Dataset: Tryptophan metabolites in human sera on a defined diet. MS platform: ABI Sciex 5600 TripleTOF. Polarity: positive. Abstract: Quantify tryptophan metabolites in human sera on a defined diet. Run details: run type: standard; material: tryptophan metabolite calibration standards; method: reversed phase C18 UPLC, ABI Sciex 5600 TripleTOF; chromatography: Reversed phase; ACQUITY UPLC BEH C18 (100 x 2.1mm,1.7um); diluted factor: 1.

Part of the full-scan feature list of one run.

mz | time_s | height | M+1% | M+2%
267.186 | 715 | 2.4e2 | - | -
155.122 | 715 | 1.6e2 | - | -
243.916 | 715 | 1.6e2 | - | -
197.104 | 715 | 1.5e2 | - | -
113.044 | 715 | 1.3e2 | - | -
141.084 | 715 | 1.2e2 | - | -
127.052 | 715 | 1.1e2 | - | -
80.004 | 715 | 1.1e2 | - | -
102.136 | 715 | 8.4e1 | - | -
156.907 | 715 | 7.9e1 | - | -
185.173 | 715 | 5.1e1 | - | -
156.983 | 718 | 1.4e2 | - | -
179.164 | 718 | 9.3e1 | - | -
137.111 | 718 | 6.8e1 | - | -
185.135 | 720 | 2.2e2 | - | -
273.197 | 720 | 2.2e2 | - | -
279.129 | 720 | 2.0e2 | - | -
268.221 | 720 | 2.0e2 | - | -
140.001 | 720 | 2.0e2 | - | -
163.092 | 720 | 1.9e2 | - | -
99.957 | 720 | 1.9e2 | - | -
351.223 | 720 | 1.8e2 | - | -
144.997 | 720 | 1.8e2 | - | -
300.183 | 720 | 1.8e2 | - | -
144.010 | 720 | 1.7e2 | - | -
156.981 | 720 | 1.7e2 | - | -
195.159 | 720 | 1.7e2 | - | -
341.138 | 720 | 1.6e2 | - | -
128.083 | 720 | 1.6e2 | - | -
193.107 | 720 | 1.4e2 | - | -
131.130 | 720 | 1.4e2 | - | -
110.019 | 720 | 1.2e2 | - | -
126.067 | 720 | 1.2e2 | - | -
367.345 | 720 | 1.2e2 | - | -
209.105 | 720 | 1.2e2 | - | -
141.996 | 720 | 1.2e2 | - | -
235.159 | 720 | 1.1e2 | - | -
171.166 | 720 | 1.1e2 | - | -
125.119 | 720 | 1.1e2 | - | -
237.140 | 720 | 1.0e2 | - | -
255.263 | 720 | 8.5e1 | - | -
135.057 | 720 | 8.3e1 | - | -
134.085 | 720 | 7.8e1 | - | -
177.075 | 720 | 7.6e1 | - | -
141.004 | 722 | 2.4e2 | - | -
249.176 | 722 | 1.2e2 | - | -
253.172 | 722 | 1.0e2 | - | -
355.154 | 722 | 1.0e2 | - | -
169.140 | 722 | 6.4e1 | - | -
301.179 | 725 | 1.4e2 | - | -
105.963 | 725 | 1.3e2 | - | -
193.104 | 725 | 1.1e2 | - | -
83.945 | 725 | 1.1e2 | - | -
133.115 | 725 | 9.2e1 | - | -
161.112 | 725 | 8.4e1 | - | -
104.963 | 725 | 6.9e1 | - | -
219.197 | 727 | 2.0e2 | - | -
209.139 | 729 | 2.2e2 | - | -
237.137 | 729 | 1.4e2 | - | -
147.059 | 729 | 8.6e1 | - | -
160.112 | 729 | 7.8e1 | - | -
181.951 | 729 | 6.5e1 | - | -
285.166 | 729 | 6.1e1 | - | -
113.069 | 731 | 1.5e2 | - | -
111.054 | 731 | 6.4e1 | - | -
131.964 | 731 | 5.2e1 | - | -
353.197 | 734 | 2.4e2 | - | -
273.200 | 734 | 2.2e2 | - | -
157.100 | 734 | 2.1e2 | - | -
171.015 | 734 | 1.6e2 | - | -
234.008 | 734 | 1.5e2 | - | -
100.083 | 734 | 1.4e2 | - | -
144.116 | 734 | 1.3e2 | - | -
107.095 | 734 | 1.2e2 | - | -
185.006 | 734 | 9.5e1 | - | -
86.947 | 734 | 9.1e1 | - | -
186.134 | 734 | 8.6e1 | - | -
194.107 | 734 | 5.8e1 | - | -
223.122 | 736 | 1.6e2 | - | -
85.001 | 736 | 1.5e2 | - | -
74.065 | 736 | 1.1e2 | - | -
116.980 | 736 | 1.0e2 | - | -
139.054 | 736 | 8.2e1 | - | -
81.059 | 736 | 5.8e1 | - | -
88.082 | 736 | 5.1e1 | - | -
100.942 | 736 | 4.4e1 | - | -
171.161 | 738 | 2.0e2 | - | -
234.119 | 738 | 1.9e2 | - | -
293.208 | 738 | 1.7e2 | - | -
124.051 | 738 | 1.3e2 | - | -
129.080 | 738 | 1.1e2 | - | -
140.988 | 738 | 8.9e1 | - | -
103.965 | 741 | 1.4e2 | - | -
94.073 | 741 | 1.3e2 | - | -
218.135 | 741 | 1.2e2 | - | -
201.098 | 741 | 1.1e2 | - | -
99.053 | 741 | 8.2e1 | - | -
309.240 | 741 | 7.1e1 | - | -
121.039 | 741 | 7.0e1 | - | -
88.119 | 741 | 7.0e1 | - | -
86.067 | 741 | 6.9e1 | - | -
169.141 | 741 | 6.6e1 | - | -
135.093 | 741 | 6.5e1 | - | -
395.219 | 745 | 1.4e2 | - | -
199.190 | 745 | 7.9e1 | - | -
263.195 | 745 | 7.4e1 | - | -
81.076 | 745 | 7.3e1 | - | -
130.097 | 745 | 6.9e1 | - | -
149.072 | 745 | 4.5e1 | - | -
116.082 | 745 | 4.5e1 | - | -
266.187 | 748 | 1.6e2 | - | -
219.163 | 748 | 1.3e2 | - | -
258.131 | 748 | 9.6e1 | - | -
100.121 | 748 | 9.5e1 | - | -
158.134 | 748 | 9.0e1 | - | -
229.168 | 748 | 8.7e1 | - | -
199.117 | 750 | 1.7e2 | - | -
169.104 | 750 | 1.2e2 | - | -
207.125 | 750 | 7.0e1 | - | -
93.078 | 750 | 6.0e1 | - | -
241.134 | 752 | 2.3e2 | - | -
213.135 | 752 | 2.2e2 | - | -
221.178 | 752 | 1.9e2 | - | -
341.137 | 752 | 1.8e2 | - | -
181.105 | 752 | 1.8e2 | - | -
293.209 | 752 | 1.6e2 | - | -
300.182 | 752 | 1.6e2 | - | -
171.098 | 752 | 1.6e2 | - | -
307.190 | 752 | 1.5e2 | - | -
351.221 | 752 | 1.5e2 | - | -
197.102 | 752 | 1.5e2 | - | -
187.080 | 752 | 1.4e2 | - | -
285.099 | 752 | 1.3e2 | - | -
373.233 | 752 | 1.2e2 | - | -
174.099 | 752 | 1.2e2 | - | -
240.225 | 752 | 1.2e2 | - | -
371.150 | 752 | 1.2e2 | - | -
233.106 | 752 | 1.1e2 | - | -
267.151 | 752 | 1.1e2 | - | -
295.153 | 752 | 1.0e2 | - | -
299.222 | 752 | 1.0e2 | - | -
135.058 | 752 | 9.9e1 | - | -
133.113 | 752 | 9.8e1 | - | -
181.142 | 752 | 9.7e1 | - | -
225.137 | 752 | 9.3e1 | - | -
355.115 | 752 | 8.9e1 | - | -
155.017 | 752 | 8.2e1 | - | -
137.110 | 752 | 7.5e1 | - | -
123.129 | 752 | 7.5e1 | - | -
104.079 | 752 | 7.5e1 | - | -
381.237 | 752 | 7.4e1 | - | -
233.179 | 752 | 6.9e1 | - | -
125.073 | 752 | 6.3e1 | - | -
150.040 | 752 | 6.0e1 | - | -
333.207 | 752 | 5.9e1 | - | -
141.083 | 752 | 5.6e1 | - | -
215.150 | 754 | 2.2e2 | - | -
311.184 | 754 | 1.6e2 | - | -
253.210 | 754 | 1.6e2 | - | -
237.174 | 754 | 1.5e2 | - | -
297.204 | 754 | 9.9e1 | - | -
266.207 | 754 | 9.0e1 | - | -
245.915 | 754 | 8.8e1 | - | -
109.074 | 754 | 8.1e1 | - | -
211.157 | 754 | 7.2e1 | - | -
307.222 | 754 | 6.7e1 | - | -
177.183 | 754 | 6.6e1 | - | -
206.112 | 754 | 6.2e1 | - | -
161.987 | 754 | 5.2e1 | - | -
293.176 | 757 | 1.3e2 | - | -
301.113 | 757 | 1.3e2 | - | -
209.178 | 757 | 1.2e2 | - | -
239.158 | 757 | 9.8e1 | - | -
172.009 | 757 | 9.4e1 | - | -
365.242 | 757 | 8.4e1 | - | -
168.089 | 757 | 7.4e1 | - | -
154.104 | 757 | 6.5e1 | - | -
141.007 | 759 | 1.1e2 | - | -
209.105 | 759 | 1.1e2 | - | -
265.211 | 759 | 8.3e1 | - | -
125.104 | 759 | 8.0e1 | - | -
295.223 | 759 | 7.0e1 | - | -
125.997 | 759 | 6.7e1 | - | -
98.992 | 761 | 2.4e2 | - | -
223.194 | 761 | 2.2e2 | - | -
186.138 | 761 | 1.0e2 | - | -
197.140 | 761 | 1.0e2 | - | -
229.165 | 761 | 9.9e1 | - | -
268.137 | 761 | 9.7e1 | - | -
74.065 | 761 | 7.6e1 | - | -
208.203 | 761 | 6.4e1 | - | -
253.171 | 764 | 1.8e2 | - | -
323.185 | 764 | 1.4e2 | - | -
178.141 | 764 | 1.0e2 | - | -
100.084 | 764 | 8.5e1 | - | -
186.242 | 764 | 6.8e1 | - | -
149.148 | 764 | 5.8e1 | - | -
155.087 | 766 | 1.0e2 | - | -
251.213 | 771 | 2.1e2 | - | -
323.188 | 771 | 1.7e2 | - | -
183.100 | 771 | 1.7e2 | - | -
327.216 | 771 | 1.0e2 | - | -
177.128 | 771 | 8.9e1 | - | -
281.206 | 771 | 8.7e1 | - | -
241.206 | 771 | 8.6e1 | - | -
144.011 | 771 | 8.2e1 | - | -
110.018 | 771 | 6.3e1 | - | -
185.208 | 771 | 5.9e1 | - | -
135.942 | 771 | 4.9e1 | - | -
220.137 | 773 | 2.1e2 | - | -
245.110 | 773 | 1.5e2 | - | -
209.102 | 773 | 1.1e2 | - | -
174.097 | 773 | 7.6e1 | - | -
97.073 | 773 | 4.9e1 | - | -
52.008 | 773 | 3.7e1 | - | -
86.067 | 773 | 3.6e1 | - | -
253.208 | 775 | 1.1e2 | - | -
269.172 | 775 | 8.2e1 | - | -
115.105 | 775 | 6.5e1 | - | -
93.077 | 775 | 5.5e1 | - | -
57.938 | 775 | 4.1e1 | - | -
329.268 | 782 | 1.3e2 | - | -
227.167 | 782 | 1.1e2 | - | -
167.123 | 782 | 9.1e1 | - | -
384.349 | 782 | 8.3e1 | - | -
119.097 | 784 | 2.2e2 | - | -
241.139 | 784 | 1.6e2 | - | -
191.202 | 784 | 1.3e2 | - | -
265.172 | 784 | 1.1e2 | - | -
59.053 | 784 | 4.3e1 | - | -
213.133 | 787 | 1.7e2 | - | -
237.211 | 787 | 1.5e2 | - | -
263.193 | 787 | 1.5e2 | - | -
369.239 | 787 | 1.3e2 | - | -
225.210 | 787 | 8.5e1 | - | -
141.105 | 787 | 8.1e1 | - | -
269.207 | 789 | 2.3e2 | - | -
226.208 | 789 | 2.3e2 | - | -
123.092 | 789 | 2.2e2 | - | -
275.195 | 789 | 2.2e2 | - | -
95.057 | 789 | 2.1e2 | - | -
273.198 | 789 | 2.1e2 | - | -
237.174 | 789 | 2.1e2 | - | -
301.175 | 789 | 2.1e2 | - | -
393.348 | 789 | 2.0e2 | - | -
171.119 | 789 | 1.9e2 | - | -
193.143 | 789 | 1.9e2 | - | -
251.154 | 789 | 1.7e2 | - | -
207.160 | 789 | 1.7e2 | - | -
315.214 | 789 | 1.6e2 | - | -
293.171 | 789 | 1.6e2 | - | -
183.122 | 789 | 1.5e2 | - | -
243.914 | 789 | 1.4e2 | - | -
306.201 | 789 | 1.4e2 | - | -
255.189 | 789 | 1.3e2 | - | -
135.130 | 789 | 1.3e2 | - | -
235.124 | 789 | 1.3e2 | - | -
181.144 | 789 | 1.2e2 | - | -
223.122 | 789 | 1.2e2 | - | -
268.135 | 789 | 1.1e2 | - | -
211.119 | 789 | 1.0e2 | - | -
295.263 | 789 | 1.0e2 | - | -
309.205 | 789 | 1.0e2 | - | -
217.182 | 789 | 9.5e1 | - | -
311.257 | 789 | 9.5e1 | - | -
165.082 | 789 | 9.3e1 | - | -
151.090 | 789 | 9.2e1 | - | -
139.053 | 789 | 7.9e1 | - | -
311.218 | 789 | 7.6e1 | - | -
203.074 | 789 | 7.5e1 | - | -
148.104 | 789 | 6.5e1 | - | -
227.193 | 789 | 6.2e1 | - | -
87.943 | 789 | 5.6e1 | - | -
251.157 | 791 | 1.5e2 | - | -
285.167 | 791 | 9.4e1 | - | -
84.051 | 791 | 9.3e1 | - | -
174.097 | 791 | 8.4e1 | - | -
183.158 | 791 | 8.3e1 | - | -
265.205 | 791 | 7.6e1 | - | -
141.009 | 791 | 7.2e1 | - | -
109.093 | 791 | 5.5e1 | - | -
186.205 | 794 | 2.3e2 | - | -
253.174 | 794 | 1.9e2 | - | -
56.015 | 794 | 7.0e1 | - | -
323.188 | 798 | 1.6e2 | - | -
226.204 | 798 | 1.4e2 | - | -
207.121 | 798 | 1.1e2 | - | -
336.172 | 800 | 2.1e2 | - | -
239.191 | 800 | 2.1e2 | - | -
221.180 | 800 | 2.0e2 | - | -
223.194 | 800 | 1.7e2 | - | -
155.123 | 800 | 1.6e2 | - | -
257.171 | 800 | 1.6e2 | - | -
270.311 | 800 | 1.5e2 | - | -
218.137 | 800 | 1.4e2 | - | -
193.105 | 800 | 1.4e2 | - | -
145.137 | 800 | 1.3e2 | - | -
351.221 | 800 | 1.3e2 | - | -
95.058 | 800 | 1.3e2 | - | -
165.108 | 800 | 1.3e2 | - | -
271.218 | 800 | 1.3e2 | - | -
209.177 | 800 | 1.3e2 | - | -
181.106 | 800 | 1.2e2 | - | -
191.127 | 800 | 1.2e2 | - | -
327.187 | 800 | 1.2e2 | - | -
155.096 | 800 | 1.1e2 | - | -
245.178 | 800 | 1.1e2 | - | -
139.088 | 800 | 9.5e1 | - | -
214.112 | 800 | 8.9e1 | - | -
184.909 | 800 | 7.6e1 | - | -
147.128 | 800 | 7.4e1 | - | -
203.078 | 800 | 7.1e1 | - | -
123.127 | 803 | 6.2e1 | - | -
337.148 | 805 | 1.9e2 | - | -
265.138 | 807 | 7.7e1 | - | -
138.141 | 807 | 7.2e1 | - | -
109.075 | 807 | 6.8e1 | - | -
81.077 | 807 | 5.0e1 | - | -
115.086 | 807 | 4.6e1 | - | -
189.074 | 812 | 8.0e1 | - | -
147.105 | 812 | 5.2e1 | - | -
259.196 | 817 | 2.3e2 | - | -
385.356 | 817 | 2.2e2 | - | -
432.942 | 817 | 2.1e2 | - | -
301.180 | 817 | 1.8e2 | - | -
295.262 | 817 | 1.6e2 | - | -
442.360 | 817 | 1.6e2 | - | -
177.074 | 817 | 1.4e2 | - | -
281.281 | 817 | 1.3e2 | - | -
151.126 | 817 | 1.3e2 | - | -
229.167 | 817 | 1.2e2 | - | -
280.196 | 817 | 1.2e2 | - | -
215.113 | 817 | 1.1e2 | - | -
181.176 | 817 | 9.7e1 | - | -
209.140 | 817 | 9.4e1 | - | -
105.079 | 817 | 7.0e1 | - | -
258.127 | 817 | 5.6e1 | - | -
179.126 | 819 | 2.3e2 | - | -
317.248 | 819 | 2.1e2 | - | -
309.169 | 819 | 2.0e2 | - | -
171.117 | 819 | 2.0e2 | - | -
188.076 | 819 | 1.9e2 | - | -
209.103 | 819 | 1.8e2 | - | -
235.124 | 819 | 1.7e2 | - | -
113.142 | 819 | 1.7e2 | - | -
245.107 | 819 | 1.7e2 | - | -
224.095 | 819 | 1.3e2 | - | -
335.261 | 819 | 1.3e2 | - | -
91.512 | 819 | 1.0e2 | - | -
137.109 | 819 | 9.5e1 | - | -
145.137 | 819 | 9.0e1 | - | -
351.293 | 823 | 2.3e2 | - | -
197.175 | 823 | 2.3e2 | - | -
283.208 | 823 | 2.1e2 | - | -
307.226 | 823 | 1.9e2 | - | -
241.132 | 823 | 1.3e2 | - | -
405.320 | 823 | 1.3e2 | - | -
244.219 | 823 | 1.2e2 | - | -
459.236 | 823 | 1.1e2 | - | -
157.140 | 823 | 1.1e2 | - | -
135.093 | 823 | 1.1e2 | - | -
127.972 | 823 | 1.0e2 | - | -
341.348 | 823 | 9.8e1 | - | -
143.122 | 823 | 9.2e1 | - | -
137.145 | 823 | 8.6e1 | - | -
130.100 | 823 | 7.0e1 | - | -
217.183 | 830 | 1.0e2 | - | -
455.369 | 830 | 9.4e1 | - | -
327.117 | 833 | 2.4e2 | - | -
249.146 | 833 | 1.6e2 | - | -
183.124 | 833 | 1.5e2 | - | -
266.207 | 833 | 1.3e2 | - | -
239.186 | 833 | 1.1e2 | - | -
239.155 | 833 | 1.1e2 | - | -
57.938 | 835 | 6.3e1 | - | -
271.148 | 837 | 1.6e2 | - | -
279.225 | 837 | 1.6e2 | - | -
213.209 | 837 | 1.3e2 | - | -
209.177 | 837 | 1.1e2 | - | -
145.138 | 837 | 1.1e2 | - | -
135.129 | 837 | 1.1e2 | - | -
137.128 | 837 | 6.9e1 | - | -
383.343 | 840 | 2.4e2 | - | -
263.230 | 840 | 2.4e2 | - | -
54.035 | 840 | 2.2e2 | - | -
343.176 | 840 | 2.0e2 | - | -
243.160 | 840 | 1.6e2 | - | -
306.197 | 840 | 1.5e2 | - | -
229.226 | 840 | 1.5e2 | - | -
94.073 | 840 | 1.5e2 | - | -
321.281 | 840 | 1.4e2 | - | -
51.013 | 840 | 1.3e2 | - | -
443.390 | 840 | 1.2e2 | - | -
95.093 | 840 | 1.2e2 | - | -
307.194 | 840 | 1.1e2 | - | -
291.192 | 840 | 1.1e2 | - | -
251.188 | 840 | 1.1e2 | - | -
97.073 | 840 | 1.0e2 | - | -
149.108 | 840 | 1.0e2 | - | -
156.135 | 840 | 9.3e1 | - | -
